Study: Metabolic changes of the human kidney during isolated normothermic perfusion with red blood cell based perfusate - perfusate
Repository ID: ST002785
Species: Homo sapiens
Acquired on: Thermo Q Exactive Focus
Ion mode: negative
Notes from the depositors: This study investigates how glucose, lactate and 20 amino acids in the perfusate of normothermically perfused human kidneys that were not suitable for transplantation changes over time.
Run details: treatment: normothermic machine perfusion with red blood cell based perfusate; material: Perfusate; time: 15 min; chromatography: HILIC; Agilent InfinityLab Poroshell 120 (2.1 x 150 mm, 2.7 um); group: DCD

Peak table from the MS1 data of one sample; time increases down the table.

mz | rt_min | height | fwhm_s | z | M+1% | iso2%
89.002 | 5.41 | 2.9e5 | 6 | - | - | -
89.042 | 5.41 | 4.8e4 | 5 | - | - | -
163.008 | 5.41 | 4.2e4 | 64 | - | - | -
214.946 | 5.42 | 1.0e5 | 46 | - | - | -
89.006 | 5.42 | 5.4e4 | 5 | - | - | -
147.056 | 5.42 | 4.2e4 | 45 | - | - | -
92.034 | 5.42 | 3.9e4 | 2 | - | - | -
188.049 | 5.42 | 7.6e4 | 3 | - | - | -
89.046 | 5.43 | 2.8e5 | 2 | - | - | -
115.921 | 5.43 | 1.0e5 | 56 | - | - | -
213.949 | 5.43 | 3.2e4 | 9 | - | - | -
92.034 | 5.44 | 3.8e4 | 2 | - | - | -
135.027 | 5.45 | 1.3e5 | 47 | - | - | -
292.923 | 5.45 | 3.9e4 | 13 | - | - | -
89.001 | 5.46 | 2.5e5 | 2 | - | - | -
221.012 | 5.46 | 8.0e4 | 33 | - | - | -
162.957 | 5.46 | 3.7e4 | 40 | - | - | -
89.046 | 5.47 | 2.7e5 | 3 | - | - | -
92.034 | 5.47 | 3.8e4 | 4 | - | - | -
211.008 | 5.48 | 4.4e4 | 36 | - | - | -
91.031 | 5.48 | 3.9e4 | 39 | - | - | -
186.975 | 5.49 | 6.0e4 | 18 | - | - | -
194.093 | 5.50 | 5.9e4 | 229 | - | - | -
167.837 | 5.50 | 1.1e5 | 25 | - | - | -
160.954 | 5.50 | 8.1e4 | 262 | - | - | -
161.108 | 5.51 | 1.2e5 | 271 | - | - | -
89.047 | 5.51 | 2.9e5 | 4 | - | - | -
248.080 | 5.51 | 3.3e4 | 2 | - | - | -
192.078 | 5.52 | 4.7e4 | 116 | - | - | -
217.853 | 5.52 | 3.4e4 | 28 | - | - | -
215.074 | 5.53 | 3.6e4 | 6 | - | - | -
216.853 | 5.53 | 1.2e5 | 136 | - | - | -
313.051 | 5.53 | 7.7e4 | 41 | - | - | -
114.024 | 5.53 | 6.4e4 | 40 | - | - | -
925.704 | 5.53 | 5.4e4 | 37 | - | - | -
378.106 | 5.53 | 3.8e4 | 15 | - | - | -
488.123 | 5.53 | 3.2e4 | 20 | - | - | -
148.980 | 5.54 | 1.6e5 | 63 | - | - | -
253.119 | 5.54 | 6.4e4 | 44 | - | - | -
346.944 | 5.54 | 3.8e4 | 18 | - | - | -
174.002 | 5.55 | 2.6e5 | 62 | - | - | -
377.113 | 5.55 | 6.3e4 | 44 | - | - | -
156.012 | 5.55 | 4.0e4 | 31 | - | - | -
217.012 | 5.55 | 1.1e5 | 40 | - | - | -
287.989 | 5.55 | 7.4e4 | 40 | - | - | -
172.030 | 5.55 | 6.4e4 | 53 | - | - | -
276.135 | 5.55 | 4.9e4 | 32 | - | - | -
224.104 | 5.55 | 3.5e4 | 47 | - | - | -
174.040 | 5.56 | 5.8e4 | 56 | - | - | -
105.019 | 5.56 | 4.3e4 | 6 | - | - | -
171.831 | 5.57 | 8.0e4 | 148 | - | - | -
205.052 | 5.57 | 5.7e4 | 37 | - | - | -
239.103 | 5.57 | 6.3e4 | 43 | - | - | -
235.120 | 5.57 | 5.9e4 | 213 | - | - | -
289.985 | 5.58 | 4.1e4 | 8 | - | - | -
288.986 | 5.59 | 2.6e5 | 49 | - | - | -
71.014 | 5.59 | 5.1e4 | 30 | - | - | -
258.996 | 5.59 | 4.9e4 | 25 | - | - | -
373.061 | 5.59 | 4.9e4 | 38 | - | - | -
213.186 | 5.59 | 3.7e4 | 58 | - | - | -
146.025 | 5.60 | 6.3e4 | 239 | - | - | -
187.111 | 5.60 | 4.8e4 | 25 | - | - | -
89.047 | 5.60 | 2.8e5 | 3 | - | - | -
144.066 | 5.60 | 4.7e4 | 29 | - | - | -
134.030 | 5.60 | 4.2e4 | 32 | - | - | -
251.115 | 5.61 | 7.1e4 | 32 | - | - | -
152.035 | 5.61 | 6.1e4 | 375 | - | - | -
162.913 | 5.61 | 3.2e4 | 35 | - | - | -
89.001 | 5.63 | 2.6e5 | 4 | - | - | -
192.998 | 5.63 | 5.4e4 | 38 | - | - | -
180.078 | 5.64 | 6.5e4 | 220 | - | - | -
181.060 | 5.64 | 5.2e4 | 28 | - | - | -
270.091 | 5.64 | 6.3e4 | 49 | - | - | -
237.005 | 5.65 | 5.1e4 | 36 | - | - | -
105.019 | 5.65 | 4.4e4 | 4 | - | - | -
89.047 | 5.67 | 2.8e5 | 4 | - | - | -
319.152 | 5.67 | 5.0e4 | 10 | - | - | -
169.834 | 5.69 | 1.3e5 | 158 | - | - | -
161.072 | 5.69 | 4.7e4 | 243 | - | - | -
89.006 | 5.70 | 5.2e4 | 6 | - | - | -
186.923 | 5.71 | 4.3e4 | 23 | - | - | -
185.154 | 5.71 | 3.6e4 | 5 | - | - | -
89.046 | 5.72 | 2.4e5 | 2 | - | - | -
89.001 | 5.72 | 2.3e5 | 2 | - | - | -
133.031 | 5.72 | 1.6e5 | 112 | - | - | -
92.034 | 5.72 | 4.4e4 | 7 | - | - | -
149.108 | 5.73 | 2.6e5 | 336 | - | - | -
89.006 | 5.73 | 4.3e4 | 4 | - | - | -
150.075 | 5.73 | 4.1e4 | 129 | - | - | -
156.056 | 5.73 | 3.2e4 | 49 | - | - | -
89.002 | 5.74 | 2.6e5 | 6 | - | - | -
187.001 | 5.74 | 4.8e4 | 51 | - | - | -
105.019 | 5.75 | 3.5e4 | 4 | - | - | -
243.968 | 5.76 | 7.6e4 | 48 | - | - | -
92.034 | 5.76 | 3.5e4 | 4 | - | - | -
285.270 | 5.76 | 3.2e4 | 110 | - | - | -
241.030 | 5.76 | 3.9e4 | 49 | - | - | -
187.111 | 5.77 | 4.1e4 | 11 | - | - | -
167.837 | 5.78 | 1.2e5 | 113 | - | - | -
187.097 | 5.78 | 3.5e4 | 2 | - | - | -
148.096 | 5.79 | 1.0e5 | 280 | - | - | -
151.061 | 5.79 | 9.2e4 | 70 | - | - | -
89.047 | 5.79 | 2.4e5 | 6 | - | - | -
164.091 | 5.80 | 5.5e4 | 227 | - | - | -
151.042 | 5.83 | 4.7e4 | 26 | - | - | -
89.001 | 5.84 | 2.1e5 | 2 | - | - | -
186.972 | 5.84 | 3.9e4 | 7 | - | - | -
89.006 | 5.84 | 3.9e4 | 2 | - | - | -
134.080 | 5.84 | 3.6e4 | 136 | - | - | -
92.034 | 5.85 | 4.9e4 | 3 | - | - | -
278.076 | 5.85 | 4.2e4 | 48 | - | - | -
89.002 | 5.86 | 1.8e5 | 2 | - | - | -
132.035 | 5.86 | 4.8e4 | 74 | - | - | -
89.042 | 5.88 | 3.8e4 | 2 | - | - | -
89.002 | 5.89 | 1.9e5 | 6 | - | - | -
157.011 | 5.90 | 9.1e4 | 115 | - | - | -
92.034 | 5.90 | 4.8e4 | 3 | - | - | -
89.006 | 5.90 | 3.6e4 | 12 | - | - | -
89.047 | 5.91 | 2.0e5 | 8 | - | - | -
183.934 | 5.91 | 5.2e4 | 115 | - | - | -
89.047 | 5.92 | 1.4e5 | 1 | - | - | -
89.001 | 5.97 | 1.3e5 | 2 | - | - | -
89.047 | 6.01 | 1.4e5 | 1 | - | - | -
92.034 | 6.01 | 4.5e4 | 7 | - | - | -
89.001 | 6.04 | 1.2e5 | 4 | - | - | -
92.034 | 6.07 | 4.8e4 | 3 | - | - | -
89.001 | 6.08 | 1.2e5 | 2 | - | - | -
135.045 | 6.10 | 4.6e4 | 143 | - | - | -
92.034 | 6.10 | 4.5e4 | 2 | - | - | -
89.047 | 6.12 | 1.4e5 | 5 | - | - | -
140.009 | 6.12 | 3.3e4 | 9 | - | - | -
129.017 | 6.13 | 9.7e4 | 112 | - | - | -
89.046 | 6.18 | 1.2e5 | 3 | - | - | -
92.034 | 6.19 | 4.5e4 | 6 | - | - | -
89.002 | 6.25 | 1.1e5 | 4 | - | - | -
132.012 | 6.25 | 7.7e4 | 44 | - | - | -
89.046 | 6.27 | 1.1e5 | 3 | - | - | -
89.002 | 6.31 | 1.0e5 | 4 | - | - | -
263.103 | 6.35 | 2.4e5 | 44 | - | - | -
92.034 | 6.37 | 5.0e4 | 24 | - | - | -
89.001 | 6.38 | 1.0e5 | 6 | - | - | -
264.107 | 6.38 | 3.8e4 | 35 | - | - | -
171.947 | 6.40 | 3.5e4 | 75 | - | - | -
326.099 | 6.40 | 5.9e4 | 39 | - | - | -
221.066 | 6.41 | 5.0e4 | 1 | - | - | -
89.047 | 6.43 | 1.0e5 | 14 | - | - | -
89.002 | 6.50 | 8.8e4 | 9 | - | - | -
89.047 | 6.50 | 7.1e4 | 4 | - | - | -
89.001 | 6.57 | 8.2e4 | 6 | - | - | -
89.047 | 6.61 | 6.7e4 | 13 | - | - | -
218.876 | 6.64 | 8.0e4 | 141 | - | - | -
89.002 | 6.64 | 6.9e4 | 9 | - | - | -
127.001 | 6.65 | 1.4e5 | 50 | - | - | -
200.061 | 6.66 | 4.4e4 | 42 | - | - | -
176.983 | 6.70 | 3.6e4 | 70 | - | - | -
201.057 | 6.71 | 1.6e5 | 46 | - | - | -
216.880 | 6.73 | 1.5e5 | 149 | - | - | -
245.895 | 6.84 | 1.8e5 | 78 | - | - | -
89.001 | 6.86 | 6.0e4 | 7 | - | - | -
96.986 | 6.87 | 8.6e4 | 280 | - | - | -
89.047 | 6.89 | 4.9e4 | 8 | - | - | -
89.002 | 6.92 | 5.0e4 | 12 | - | - | -
147.004 | 6.95 | 4.5e4 | 137 | - | - | -
161.935 | 6.98 | 4.2e4 | 128 | - | - | -
89.001 | 7.01 | 4.4e4 | 7 | - | - | -
116.972 | 7.14 | 4.8e4 | 104 | - | - | -
554.346 | 7.14 | 4.3e4 | 25 | - | - | -
83.033 | 7.17 | 6.3e4 | 355 | - | - | -
140.986 | 7.22 | 8.1e4 | 110 | - | - | -
278.077 | 7.32 | 5.6e4 | 40 | - | - | -
165.837 | 7.34 | 1.3e5 | 47 | - | - | -
163.840 | 7.39 | 1.3e5 | 56 | - | - | -
284.117 | 7.39 | 3.5e4 | 35 | - | - | -
382.955 | 7.41 | 5.2e4 | 31 | - | - | -
457.137 | 7.41 | 4.5e4 | 34 | - | - | -
194.046 | 7.44 | 1.4e5 | 23 | - | - | -
192.856 | 7.44 | 5.1e4 | 93 | - | - | -
297.079 | 7.44 | 4.5e4 | 32 | - | - | -
276.077 | 7.45 | 1.4e5 | 46 | - | - | -
71.014 | 7.46 | 1.5e5 | 21 | - | - | -
151.022 | 7.47 | 3.6e4 | 64 | - | - | -
248.080 | 7.47 | 3.5e4 | 12 | - | - | -
190.859 | 7.48 | 7.7e4 | 120 | - | - | -
304.977 | 7.48 | 4.2e4 | 40 | - | - | -
332.084 | 7.49 | 1.1e5 | 64 | - | - | -
346.025 | 7.53 | 7.5e4 | 46 | - | - | -
373.061 | 7.54 | 5.8e4 | 48 | - | - | -
107.016 | 7.56 | 3.8e4 | 73 | - | - | -
74.033 | 7.56 | 3.6e4 | 164 | - | - | -
143.991 | 7.57 | 4.3e4 | 77 | - | - | -
214.047 | 7.58 | 4.7e4 | 110 | - | - | -
217.878 | 7.59 | 3.9e4 | 66 | - | - | -
104.021 | 7.60 | 4.3e4 | 77 | - | - | -
127.001 | 7.60 | 2.5e5 | 73 | - | - | -
319.006 | 7.60 | 6.8e4 | 30 | - | - | -
226.065 | 7.61 | 3.9e4 | 37 | - | - | -
119.000 | 7.65 | 3.6e4 | 25 | - | - | -
463.093 | 7.69 | 5.6e4 | 30 | - | - | -
283.029 | 7.70 | 1.8e5 | 47 | - | - | -
219.034 | 7.70 | 3.3e4 | 17 | - | - | -
282.033 | 7.71 | 4.8e4 | 47 | - | - | -
232.105 | 7.72 | 3.8e4 | 27 | - | - | -
105.019 | 7.73 | 6.9e4 | 66 | - | - | -
218.033 | 7.74 | 1.4e5 | 45 | - | - | -
244.056 | 7.74 | 6.9e4 | 16 | - | - | -
216.981 | 7.74 | 5.0e4 | 17 | - | - | -
366.108 | 7.76 | 2.3e5 | 25 | - | - | -
374.149 | 7.76 | 1.0e5 | 25 | - | - | -
105.017 | 7.76 | 8.5e4 | 92 | - | - | -
448.131 | 7.76 | 3.9e4 | 18 | - | - | -
547.169 | 7.76 | 3.4e4 | 21 | - | - | -
276.986 | 7.77 | 4.8e4 | 44 | - | - | -
223.080 | 7.77 | 3.3e4 | 36 | - | - | -
153.017 | 7.77 | 6.5e4 | 46 | - | - | -
125.024 | 7.78 | 5.3e4 | 57 | - | - | -
162.049 | 7.78 | 7.0e4 | 46 | - | - | -
131.035 | 7.79 | 1.7e5 | 60 | - | - | -
381.101 | 7.81 | 4.0e4 | 29 | - | - | -
373.152 | 7.81 | 3.3e4 | 12 | - | - | -
224.073 | 7.82 | 1.3e5 | 40 | - | - | -
241.082 | 7.82 | 8.5e4 | 29 | - | - | -
366.163 | 7.82 | 6.8e4 | 28 | - | - | -
71.014 | 7.82 | 2.4e5 | 20 | - | - | -
186.045 | 7.82 | 7.1e4 | 1 | - | - | -
286.025 | 7.83 | 5.1e4 | 46 | - | - | -
249.095 | 7.84 | 2.6e5 | 39 | - | - | -
205.052 | 7.84 | 7.7e4 | 54 | - | - | -
360.122 | 7.84 | 7.2e4 | 27 | - | - | -
261.059 | 7.84 | 6.7e4 | 44 | - | - | -
264.072 | 7.85 | 1.8e5 | 38 | - | - | -
71.014 | 7.86 | 2.5e5 | 2 | - | - | -
178.944 | 7.88 | 3.6e4 | 47 | - | - | -
119.069 | 7.88 | 3.7e4 | 13 | - | - | -
181.136 | 7.88 | 3.6e4 | 8 | - | - | -
283.068 | 7.89 | 3.2e4 | 15 | - | - | -
245.114 | 7.90 | 3.2e4 | 38 | - | - | -
167.083 | 7.91 | 4.1e4 | 57 | - | - | -
125.900 | 7.91 | 3.2e4 | 6 | - | - | -
71.014 | 7.93 | 2.3e5 | 9 | - | - | -
321.080 | 7.93 | 1.3e5 | 43 | 1 | 15 | -
156.912 | 7.93 | 5.9e4 | 102 | - | - | -
119.069 | 7.93 | 3.6e4 | 12 | - | - | -
105.989 | 7.94 | 3.4e4 | 105 | - | - | -
158.910 | 7.94 | 3.2e4 | 40 | - | - | -
159.939 | 7.95 | 1.2e5 | 134 | - | - | -
85.029 | 7.95 | 7.3e4 | 78 | - | - | -
118.999 | 7.95 | 3.9e4 | 10 | - | - | -
149.045 | 7.96 | 1.5e5 | 56 | - | - | -
124.066 | 7.97 | 6.9e4 | 51 | - | - | -
114.028 | 7.97 | 3.6e4 | 48 | - | - | -
376.164 | 7.98 | 1.4e5 | 39 | - | - | -
185.093 | 7.98 | 7.8e4 | 60 | - | - | -
247.124 | 7.98 | 4.2e4 | 42 | - | - | -
375.168 | 7.99 | 3.6e4 | 41 | - | - | -
142.051 | 7.99 | 1.7e5 | 15 | - | - | -
119.070 | 8.01 | 4.0e4 | 17 | - | - | -
370.124 | 8.02 | 2.5e5 | 34 | - | - | -
251.998 | 8.03 | 3.8e4 | 14 | - | - | -
230.016 | 8.03 | 1.5e5 | 12 | - | - | -
206.072 | 8.03 | 4.6e4 | 34 | - | - | -
344.135 | 8.03 | 4.0e4 | 21 | - | - | -
165.005 | 8.04 | 2.2e5 | 16 | - | - | -
71.014 | 8.04 | 2.2e5 | 5 | - | - | -
125.900 | 8.04 | 4.8e4 | 9 | - | - | -
166.013 | 8.04 | 1.0e5 | 13 | - | - | -
266.946 | 8.04 | 5.2e4 | 11 | - | - | -
347.083 | 8.05 | 4.7e4 | 9 | - | - | -
123.902 | 8.07 | 1.4e5 | 73 | - | - | -
229.144 | 8.07 | 6.0e4 | 9 | - | - | -
168.024 | 8.07 | 2.2e5 | 12 | 1 | 20 | -
335.049 | 8.07 | 1.9e5 | 9 | 1 | 12 | -
349.099 | 8.07 | 1.5e5 | 14 | - | - | -
118.927 | 8.07 | 3.3e4 | 56 | - | - | -
120.035 | 8.08 | 1.4e5 | 203 | - | - | -
168.018 | 8.08 | 5.9e4 | 12 | - | - | -
147.946 | 8.08 | 3.5e4 | 66 | - | - | -
182.032 | 8.09 | 2.0e5 | 15 | - | - | -
218.103 | 8.10 | 1.4e5 | 11 | - | - | -
125.900 | 8.10 | 5.8e4 | 6 | - | - | -
72.993 | 8.10 | 3.3e4 | 37 | - | - | -
181.137 | 8.11 | 7.4e4 | 9 | - | - | -
239.030 | 8.11 | 4.3e4 | 42 | - | - | -
284.049 | 8.12 | 1.5e5 | 60 | - | - | -
346.150 | 8.12 | 5.7e4 | 28 | - | - | -
281.099 | 8.12 | 3.3e4 | 10 | - | - | -
299.007 | 8.14 | 9.0e4 | 34 | - | - | -
152.996 | 8.14 | 7.6e4 | 13 | - | - | -
221.049 | 8.14 | 4.3e4 | 31 | - | - | -
123.027 | 8.14 | 3.9e4 | 25 | - | - | -
361.135 | 8.15 | 2.1e5 | 34 | 1 | 16 | -
75.009 | 8.15 | 1.3e5 | 25 | - | - | -
119.000 | 8.15 | 3.9e4 | 15 | - | - | -
181.005 | 8.16 | 7.9e4 | 4 | - | - | -
267.091 | 8.16 | 4.9e4 | 21 | - | - | -
270.063 | 8.16 | 3.8e4 | 24 | - | - | -
164.064 | 8.16 | 3.2e4 | 22 | - | - | -
323.095 | 8.19 | 1.1e5 | 31 | - | - | -
181.136 | 8.19 | 8.8e4 | 2 | - | - | -
263.074 | 8.20 | 1.7e5 | 34 | - | - | -
171.041 | 8.20 | 9.1e4 | 7 | - | - | -
125.900 | 8.20 | 4.8e4 | 6 | - | - | -
257.087 | 8.20 | 4.0e4 | 15 | - | - | -
220.048 | 8.21 | 2.2e5 | 34 | - | - | -
203.053 | 8.21 | 1.9e5 | 39 | - | - | -
207.068 | 8.21 | 1.6e5 | 33 | - | - | -
181.138 | 8.21 | 7.3e4 | 2 | - | - | -
364.154 | 8.23 | 4.0e4 | 17 | - | - | -
160.061 | 8.23 | 6.6e4 | 14 | - | - | -
116.035 | 8.24 | 6.0e4 | 14 | - | - | -
184.079 | 8.24 | 3.4e4 | 24 | - | - | -
229.119 | 8.25 | 1.7e5 | 13 | 1 | 13 | -
246.071 | 8.25 | 1.4e5 | 31 | - | - | -
259.118 | 8.25 | 4.7e4 | 6 | - | - | -
432.136 | 8.25 | 4.7e4 | 41 | - | - | -
326.109 | 8.25 | 4.1e4 | 11 | - | - | -
107.016 | 8.25 | 3.5e4 | 94 | - | - | -
363.150 | 8.25 | 2.5e5 | 20 | - | - | -
286.047 | 8.25 | 3.5e4 | 11 | - | - | -
373.141 | 8.26 | 2.1e5 | 21 | - | - | -
450.147 | 8.26 | 3.3e4 | 30 | - | - | -
249.061 | 8.26 | 4.6e4 | 8 | - | - | -
281.997 | 8.26 | 4.5e4 | 22 | - | - | -
213.012 | 8.27 | 6.4e4 | 8 | - | - | -
119.000 | 8.27 | 3.9e4 | 31 | - | - | -
292.115 | 8.27 | 3.6e4 | 8 | - | - | -
147.049 | 8.28 | 5.1e4 | 10 | - | - | -
328.124 | 8.29 | 2.1e5 | 9 | 1 | 14 | -
306.993 | 8.29 | 9.5e4 | 46 | - | - | -
243.097 | 8.29 | 7.3e4 | 28 | - | - | -
210.038 | 8.29 | 1.8e5 | 9 | 1 | 9 | -
332.095 | 8.29 | 5.3e4 | 8 | - | - | -
315.142 | 8.29 | 5.1e4 | 9 | - | - | -
129.032 | 8.30 | 5.0e4 | 7 | - | - | -
135.895 | 8.31 | 1.9e5 | 1 | - | - | -
187.041 | 8.31 | 1.4e5 | 1 | - | - | -
98.967 | 8.31 | 1.3e5 | 1 | - | - | -
132.900 | 8.31 | 9.2e4 | 2 | - | - | -
186.045 | 8.31 | 4.4e4 | 2 | - | - | -
125.900 | 8.31 | 4.2e4 | 6 | - | - | -
227.960 | 8.32 | 3.0e5 | 8 | - | - | -
279.059 | 8.32 | 7.6e4 | 6 | - | - | -
468.157 | 8.32 | 6.2e4 | 25 | - | - | -
185.993 | 8.32 | 5.0e4 | 6 | - | - | -
415.121 | 8.32 | 1.2e5 | 8 | - | - | -
278.092 | 8.32 | 1.2e5 | 35 | - | - | -
399.127 | 8.32 | 5.1e4 | 21 | - | - | -
150.017 | 8.32 | 3.6e4 | 10 | - | - | -
181.137 | 8.33 | 8.8e4 | 7 | - | - | -
138.860 | 8.34 | 5.1e4 | 112 | - | - | -
71.014 | 8.36 | 1.3e5 | 4 | - | - | -
561.201 | 8.36 | 6.1e4 | 17 | - | - | -
310.149 | 8.36 | 4.2e4 | 20 | - | - | -
209.064 | 8.36 | 3.5e4 | 23 | - | - | -
559.185 | 8.36 | 3.2e4 | 14 | - | - | -
375.058 | 8.36 | 5.4e4 | 39 | - | - | -
125.899 | 8.36 | 3.7e4 | 4 | - | - | -
127.076 | 8.38 | 1.1e5 | 7 | - | - | -
181.008 | 8.38 | 6.8e4 | 5 | - | - | -
215.129 | 8.38 | 5.6e4 | 10 | - | - | -
119.001 | 8.38 | 3.2e4 | 4 | - | - | -
125.900 | 8.42 | 4.3e4 | 6 | - | - | -
476.143 | 8.42 | 3.5e4 | 21 | - | - | -
141.067 | 8.43 | 2.0e5 | 12 | - | - | -
365.120 | 8.43 | 1.5e5 | 9 | 1 | 18 | -
838.837 | 8.43 | 8.2e4 | 16 | - | - | -
472.142 | 8.43 | 4.6e4 | 9 | - | - | -
267.060 | 8.44 | 5.2e4 | 10 | - | - | -
312.166 | 8.45 | 5.7e4 | 29 | - | - | -
286.048 | 8.45 | 3.4e4 | 9 | - | - | -
187.060 | 8.46 | 3.8e4 | 26 | - | - | -
71.014 | 8.50 | 6.5e4 | 10 | - | - | -
125.900 | 8.50 | 4.5e4 | 6 | - | - | -
144.066 | 8.51 | 4.1e4 | 24 | - | - | -
475.110 | 8.52 | 3.8e4 | 19 | - | - | -
348.040 | 8.53 | 4.7e4 | 31 | - | - | -
173.045 | 8.55 | 5.0e4 | 11 | - | - | -
180.956 | 8.55 | 3.9e4 | 101 | - | - | -
119.069 | 8.56 | 3.8e4 | 23 | - | - | -
191.031 | 8.57 | 5.5e4 | 10 | - | - | -
125.900 | 8.58 | 3.4e4 | 3 | - | - | -
490.176 | 8.60 | 1.4e5 | 13 | 1 | 30 | -
187.072 | 8.66 | 1.8e5 | 20 | 1 | 8 | 7
171.077 | 8.66 | 7.6e4 | 30 | - | - | -
305.100 | 8.67 | 4.1e4 | 28 | - | - | -
125.900 | 8.67 | 4.2e4 | 8 | - | - | -
248.054 | 8.69 | 1.5e5 | 16 | - | - | -
114.056 | 8.69 | 3.7e4 | 23 | - | - | -
226.075 | 8.69 | 3.2e4 | 15 | - | - | -
155.874 | 8.71 | 4.8e4 | 84 | - | - | -
119.069 | 8.71 | 3.6e4 | 16 | - | - | -
183.088 | 8.72 | 4.5e4 | 18 | - | - | -
140.986 | 8.73 | 8.4e4 | 29 | - | - | -
284.982 | 8.73 | 7.7e4 | 11 | - | - | -
270.034 | 8.73 | 4.8e4 | 10 | - | - | -
119.001 | 8.73 | 3.2e4 | 5 | - | - | -
249.046 | 8.74 | 7.7e4 | 20 | - | - | -
125.900 | 8.78 | 4.1e4 | 5 | - | - | -
140.986 | 8.78 | 8.4e4 | 3 | - | - | -
119.070 | 8.80 | 3.2e4 | 3 | - | - | -
272.150 | 8.81 | 4.3e4 | 19 | - | - | -
